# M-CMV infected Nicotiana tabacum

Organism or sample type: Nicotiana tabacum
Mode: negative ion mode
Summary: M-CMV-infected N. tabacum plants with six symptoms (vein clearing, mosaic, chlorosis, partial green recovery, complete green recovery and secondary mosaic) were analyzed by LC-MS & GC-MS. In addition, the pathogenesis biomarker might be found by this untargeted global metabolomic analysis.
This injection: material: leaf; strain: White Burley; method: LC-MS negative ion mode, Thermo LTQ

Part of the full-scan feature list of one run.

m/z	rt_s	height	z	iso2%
629.4	75	8.0e2	-	-
380.2	76	1.4e3	1	-
503.1	76	1.3e3	1	-
236.1	76	9.8e2	-	-
118.1	76	1.9e3	-	-
665.3	76	7.2e2	-	-
132.2	77	3.7e3	-	-
373.2	77	2.0e3	1	-
459.0	77	1.8e3	1	-
433.2	77	1.8e3	1	24
396.8	77	1.5e3	-	-
327.9	77	1.3e3	-	-
319.4	77	1.1e3	-	-
349.2	77	9.3e2	-	-
300.1	77	7.3e2	-	-
245.0	77	3.0e3	-	-
309.2	77	1.2e3	-	-
216.1	77	7.6e2	-	-
216.9	78	2.1e3	-	-
208.0	78	4.9e3	-	-
170.1	79	2.1e3	-	-
264.2	79	7.9e2	-	-
353.2	80	1.8e3	1	-
445.0	80	9.2e2	-	-
314.3	80	9.2e2	-	-
142.1	81	2.4e3	-	-
160.2	81	2.0e3	-	-
311.2	81	1.9e3	-	-
321.6	81	1.8e3	-	-
292.1	81	7.4e2	-	-
322.0	81	2.0e3	-	-
234.2	82	5.4e3	1	-
342.9	82	3.6e3	-	-
315.1	82	5.9e3	1	-
342.4	82	5.5e3	-	-
289.0	82	4.9e3	1	29
327.0	82	2.8e3	-	-
525.1	82	2.4e3	1	-
303.8	82	1.8e3	-	-
643.1	82	1.6e3	-	-
